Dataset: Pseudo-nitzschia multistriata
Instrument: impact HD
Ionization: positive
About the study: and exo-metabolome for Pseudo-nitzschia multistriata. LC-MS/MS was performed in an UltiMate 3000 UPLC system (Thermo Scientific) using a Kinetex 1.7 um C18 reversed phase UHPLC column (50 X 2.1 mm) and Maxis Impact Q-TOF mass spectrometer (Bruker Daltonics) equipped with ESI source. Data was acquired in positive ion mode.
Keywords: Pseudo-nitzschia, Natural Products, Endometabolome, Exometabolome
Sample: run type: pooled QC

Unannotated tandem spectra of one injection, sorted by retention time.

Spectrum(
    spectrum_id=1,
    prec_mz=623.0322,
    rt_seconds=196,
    ions=[
    (289.9264, 4),
    (331.9376, 10),
    (336.1081, 13),
    (351.9461, 5),
    (353.9443, 4),
    (393.9592, 17),
    (413.9671, 10),
    (415.9637, 15),
    (455.9812, 15),
    (457.9772, 6),
    (475.9887, 17),
    (477.9837, 38),
    (540.0033, 90),
    (541.0080, 10),
    (558.0143, 30),
    (559.0188, 4),
    (623.0317, 100)
]
)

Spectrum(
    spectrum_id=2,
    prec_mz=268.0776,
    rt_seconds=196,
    ions=[
    (169.0572, 4),
    (184.0840, 100),
    (196.0830, 5),
    (212.0830, 68),
    (213.0869, 10),
    (241.0472, 5),
    (268.0776, 99)
]
)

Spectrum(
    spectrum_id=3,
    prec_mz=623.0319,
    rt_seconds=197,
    ions=[
    (289.9254, 4),
    (331.9399, 9),
    (336.1057, 11),
    (351.9472, 7),
    (393.9612, 19),
    (395.9540, 4),
    (413.9675, 12),
    (415.9654, 10),
    (455.9811, 14),
    (457.9754, 5),
    (475.9883, 17),
    (477.9844, 31),
    (540.0040, 90),
    (541.0079, 9),
    (558.0145, 34),
    (559.0215, 4),
    (623.0322, 100)
]
)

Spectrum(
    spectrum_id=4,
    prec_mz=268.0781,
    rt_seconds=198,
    ions=[
    (98.0654, 5),
    (98.9414, 9),
    (107.0429, 8),
    (119.0471, 8),
    (121.0636, 6),
    (135.0784, 6),
    (156.0472, 11),
    (184.0842, 100),
    (185.0882, 8),
    (212.0816, 55),
    (213.0854, 7),
    (241.0470, 13),
    (268.0785, 80)
]
)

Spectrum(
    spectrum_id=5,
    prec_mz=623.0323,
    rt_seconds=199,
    ions=[
    (289.9260, 5),
    (291.9214, 4),
    (329.9444, 4),
    (331.9405, 7),
    (336.1072, 6),
    (351.9476, 8),
    (353.9416, 4),
    (393.9604, 21),
    (413.9705, 12),
    (415.9650, 11),
    (455.9806, 16),
    (457.9771, 7),
    (475.9873, 15),
    (477.9839, 33),
    (540.0027, 89),
    (541.0076, 12),
    (558.0146, 29),
    (623.0325, 100)
]
)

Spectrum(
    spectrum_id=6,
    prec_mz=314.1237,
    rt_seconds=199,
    ions=[
    (184.0838, 5),
    (212.0820, 12),
    (225.0201, 12),
    (268.0783, 100),
    (269.0817, 18),
    (286.0912, 20)
]
)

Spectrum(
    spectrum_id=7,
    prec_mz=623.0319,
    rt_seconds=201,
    ions=[
    (289.9265, 7),
    (329.9429, 4),
    (331.9387, 11),
    (336.1053, 4),
    (351.9462, 9),
    (373.9526, 4),
    (393.9606, 18),
    (395.9545, 5),
    (413.9688, 14),
    (415.9649, 13),
    (455.9808, 19),
    (457.9796, 5),
    (475.9888, 19),
    (477.9838, 34),
    (478.9791, 4),
    (540.0033, 99),
    (541.0051, 9),
    (558.0148, 30),
    (559.0193, 4),
    (623.0319, 100)
]
)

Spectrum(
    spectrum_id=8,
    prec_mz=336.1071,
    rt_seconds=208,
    ions=[
    (81.0233, 5),
    (93.0267, 4),
    (95.0414, 5),
    (123.0421, 3),
    (137.0652, 5),
    (149.1002, 5),
    (151.0430, 7),
    (161.0645, 13),
    (165.0299, 4),
    (179.0778, 4),
    (203.0788, 7),
    (221.0964, 6),
    (261.2026, 3),
    (308.0731, 5),
    (336.1082, 100)
]
)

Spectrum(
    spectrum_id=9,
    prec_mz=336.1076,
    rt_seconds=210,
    ions=[
    (81.0221, 3),
    (95.0414, 4),
    (107.0474, 5),
    (110.0659, 3),
    (115.0396, 3),
    (147.0831, 3),
    (159.0860, 4),
    (161.0657, 9),
    (175.0853, 3),
    (181.0539, 4),
    (264.2178, 3),
    (299.1060, 3),
    (308.0750, 12),
    (309.0792, 3),
    (336.1060, 100)
]
)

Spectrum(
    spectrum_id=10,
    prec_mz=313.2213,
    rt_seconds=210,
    ions=[
    (111.0047, 4),
    (135.0824, 5),
    (212.0832, 15),
    (225.0176, 5),
    (268.0782, 100),
    (269.0806, 17),
    (286.0894, 13),
    (287.0983, 4)
]
)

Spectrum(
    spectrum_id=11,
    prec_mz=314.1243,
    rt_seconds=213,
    ions=[
    (91.0083, 4),
    (109.0603, 4),
    (151.0788, 5),
    (184.0871, 5),
    (212.0818, 9),
    (268.0783, 100),
    (269.0797, 11),
    (286.0890, 18)
]
)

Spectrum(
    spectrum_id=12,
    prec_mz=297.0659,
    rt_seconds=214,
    ions=[
    (95.0387, 5),
    (123.0422, 9),
    (147.0826, 6),
    (193.0965, 5),
    (223.0028, 5),
    (223.0717, 6),
    (225.0182, 34),
    (227.0199, 11),
    (228.0135, 5),
    (228.9790, 6),
    (237.0866, 5),
    (246.9857, 9),
    (247.9948, 7),
    (264.9972, 16),
    (266.0012, 7),
    (266.9800, 76),
    (267.9815, 17),
    (268.9636, 5),
    (281.0400, 17),
    (283.0126, 100),
    (284.0139, 29),
    (285.0085, 21)
]
)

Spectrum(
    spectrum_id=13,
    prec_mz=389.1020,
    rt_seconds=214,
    ions=[
    (149.0118, 4),
    (167.0258, 12),
    (207.0067, 7),
    (223.0397, 37),
    (224.0406, 8),
    (225.0200, 100),
    (226.0202, 22),
    (227.0150, 12),
    (281.0338, 4),
    (283.0122, 7),
    (284.9941, 4),
    (299.0455, 34),
    (300.0465, 10),
    (301.0437, 6)
]
)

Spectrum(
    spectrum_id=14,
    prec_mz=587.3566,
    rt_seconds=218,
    ions=[
    (86.9993, 7),
    (121.0271, 14),
    (122.0310, 5),
    (163.0450, 7),
    (164.0477, 5),
    (177.0979, 100),
    (178.1006, 15),
    (207.0775, 32),
    (217.0975, 15),
    (219.1154, 10),
    (263.1456, 16),
    (264.1509, 4),
    (558.0191, 6)
]
)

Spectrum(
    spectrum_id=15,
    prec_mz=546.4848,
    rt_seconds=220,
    ions=[
    (80.9019, 1),
    (81.0235, 1),
    (95.0448, 6),
    (107.0433, 1),
    (109.0594, 1),
    (123.0817, 1),
    (124.0020, 2),
    (132.0659, 1),
    (135.0799, 2),
    (137.0990, 3),
    (147.0828, 2),
    (149.1005, 3),
    (161.0634, 2),
    (163.1157, 4),
    (167.0794, 2),
    (197.0494, 1),
    (209.0631, 1),
    (237.0865, 2),
    (271.0952, 2),
    (304.2458, 2),
    (492.4498, 2),
    (493.4373, 2),
    (510.4604, 4),
    (511.4619, 2),
    (528.4762, 24),
    (529.4768, 12),
    (530.4830, 2),
    (546.4858, 100)
]
)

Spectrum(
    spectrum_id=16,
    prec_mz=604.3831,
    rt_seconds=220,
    ions=[
    (86.9997, 7),
    (121.0287, 7),
    (123.0034, 4),
    (163.0444, 21),
    (177.0990, 100),
    (178.1026, 11),
    (207.0766, 52),
    (208.0793, 12),
    (217.0996, 4),
    (219.1132, 19),
    (263.1454, 59),
    (264.1511, 11)
]
)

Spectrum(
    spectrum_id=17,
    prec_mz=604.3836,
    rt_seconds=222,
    ions=[
    (86.9988, 7),
    (121.0270, 10),
    (123.0052, 4),
    (123.0426, 4),
    (163.0429, 23),
    (177.0983, 100),
    (178.1004, 16),
    (207.0773, 32),
    (211.0721, 4),
    (217.0944, 8),
    (219.1118, 14),
    (237.0883, 8),
    (263.1447, 66),
    (264.1486, 4),
    (265.1519, 6)
]
)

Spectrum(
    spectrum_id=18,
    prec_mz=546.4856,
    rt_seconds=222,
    ions=[
    (98.0209, 2),
    (98.9996, 2),
    (107.0459, 3),
    (109.0621, 4),
    (121.0645, 2),
    (123.0411, 4),
    (123.0760, 3),
    (133.0650, 4),
    (137.0236, 3),
    (137.0967, 4),
    (139.0402, 4),
    (149.0983, 3),
    (163.1171, 4),
    (189.1380, 4),
    (251.1076, 5),
    (281.1155, 3),
    (291.2109, 2),
    (295.1008, 2),
    (304.2548, 2),
    (319.1832, 2),
    (320.1704, 2),
    (335.1296, 3),
    (510.4650, 3),
    (528.4756, 34),
    (529.4777, 11),
    (546.4867, 100)
]
)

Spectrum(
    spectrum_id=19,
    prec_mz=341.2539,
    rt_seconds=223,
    ions=[
    (95.0411, 5),
    (109.0608, 12),
    (111.0433, 6),
    (121.0609, 8),
    (123.0804, 8),
    (165.0968, 5),
    (191.1161, 5),
    (209.0544, 9),
    (339.1771, 5),
    (341.2548, 100)
]
)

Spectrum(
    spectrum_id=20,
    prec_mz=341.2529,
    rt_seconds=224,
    ions=[
    (69.0204, 13),
    (97.0588, 6),
    (105.0284, 6),
    (107.0433, 6),
    (109.0621, 10),
    (123.0413, 6),
    (137.0959, 6),
    (149.0969, 6),
    (160.0510, 7),
    (209.0479, 6),
    (235.1041, 6),
    (282.2603, 6),
    (339.3039, 7),
    (341.2528, 100)
]
)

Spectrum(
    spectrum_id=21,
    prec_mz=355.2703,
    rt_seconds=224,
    ions=[
    (109.0592, 6),
    (111.0390, 5),
    (113.0172, 5),
    (139.0419, 7),
    (149.0661, 10),
    (191.1519, 5),
    (209.0528, 7),
    (221.0878, 5),
    (237.0844, 6),
    (355.2706, 100)
]
)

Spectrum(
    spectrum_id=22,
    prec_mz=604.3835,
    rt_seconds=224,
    ions=[
    (121.0286, 16),
    (123.0035, 4),
    (163.0454, 23),
    (164.0471, 5),
    (177.0980, 100),
    (178.1034, 9),
    (207.0761, 58),
    (209.0508, 5),
    (217.1021, 13),
    (219.1139, 19),
    (263.1456, 89),
    (264.1484, 11),
    (336.1075, 4)
]
)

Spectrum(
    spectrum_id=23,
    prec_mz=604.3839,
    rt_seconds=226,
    ions=[
    (121.0253, 22),
    (161.0306, 5),
    (163.0442, 32),
    (169.0613, 4),
    (177.0979, 100),
    (178.1017, 8),
    (181.0542, 4),
    (198.0548, 5),
    (207.0758, 63),
    (219.1144, 19),
    (220.1170, 7),
    (263.1458, 58),
    (264.1477, 10),
    (309.1232, 5),
    (475.3305, 4),
    (485.1126, 5)
]
)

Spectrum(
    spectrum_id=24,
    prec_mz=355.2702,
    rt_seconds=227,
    ions=[
    (100.0332, 10),
    (103.0334, 12),
    (121.0665, 4),
    (139.0368, 4),
    (179.0739, 5),
    (355.2704, 100)
]
)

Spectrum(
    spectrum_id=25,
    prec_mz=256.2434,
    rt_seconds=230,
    ions=[
    (69.0211, 1),
    (71.0361, 2),
    (81.0245, 2),
    (83.0424, 2),
    (85.0572, 1),
    (86.0143, 1),
    (88.0313, 12),
    (95.0430, 1),
    (97.0579, 3),
    (100.0334, 3),
    (102.0499, 6),
    (103.0546, 1),
    (116.0709, 3),
    (130.0877, 2),
    (137.0608, 2),
    (144.1044, 2),
    (158.1218, 2),
    (167.0549, 3),
    (172.1351, 2),
    (181.0610, 1),
    (238.2307, 2),
    (256.2435, 100)
]
)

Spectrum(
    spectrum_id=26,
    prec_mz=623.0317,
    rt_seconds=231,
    ions=[
    (287.9314, 4),
    (289.9266, 4),
    (331.9419, 9),
    (333.9358, 4),
    (351.9460, 7),
    (353.9440, 4),
    (373.9549, 4),
    (393.9613, 17),
    (413.9665, 10),
    (415.9637, 9),
    (455.9794, 16),
    (457.9784, 5),
    (475.9876, 15),
    (477.9844, 29),
    (478.9823, 4),
    (540.0025, 83),
    (541.0064, 12),
    (558.0136, 28),
    (559.0158, 4),
    (623.0311, 100)
]
)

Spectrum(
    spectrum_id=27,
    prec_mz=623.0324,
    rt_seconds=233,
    ions=[
    (289.9247, 4),
    (331.9397, 8),
    (351.9478, 5),
    (353.9435, 5),
    (393.9604, 16),
    (413.9676, 9),
    (415.9648, 10),
    (455.9803, 13),
    (457.9763, 7),
    (475.9874, 13),
    (477.9832, 32),
    (478.9766, 4),
    (540.0028, 88),
    (541.0084, 9),
    (558.0151, 25),
    (623.0308, 100)
]
)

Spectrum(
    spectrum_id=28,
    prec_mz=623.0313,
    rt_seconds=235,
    ions=[
    (287.9305, 5),
    (289.9265, 6),
    (291.9199, 4),
    (331.9406, 10),
    (351.9474, 7),
    (353.9428, 4),
    (393.9608, 18),
    (395.9594, 4),
    (413.9644, 10),
    (415.9653, 10),
    (455.9812, 16),
    (457.9759, 5),
    (475.9886, 15),
    (477.9822, 31),
    (478.9784, 5),
    (540.0031, 85),
    (541.0068, 9),
    (558.0154, 28),
    (623.0319, 100)
]
)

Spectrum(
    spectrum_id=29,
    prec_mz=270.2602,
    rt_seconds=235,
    ions=[
    (88.0297, 5),
    (98.9415, 4),
    (102.0493, 12),
    (107.0429, 5),
    (109.0617, 4),
    (116.0680, 3),
    (123.0490, 5),
    (137.0264, 4),
    (158.1217, 4),
    (186.1579, 5),
    (212.0826, 3),
    (241.0495, 4),
    (270.2606, 100)
]
)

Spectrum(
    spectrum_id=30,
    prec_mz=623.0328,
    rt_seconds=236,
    ions=[
    (289.9272, 5),
    (290.9081, 4),
    (291.9224, 5),
    (331.9398, 9),
    (351.9478, 9),
    (353.9431, 4),
    (373.9524, 4),
    (393.9601, 21),
    (395.9582, 6),
    (413.9688, 14),
    (415.9644, 13),
    (455.9809, 21),
    (457.9765, 7),
    (475.9882, 26),
    (476.9885, 4),
    (477.9838, 38),
    (478.9833, 4),
    (540.0029, 100),
    (541.0040, 13),
    (558.0144, 33),
    (559.0201, 5),
    (623.0324, 99)
]
)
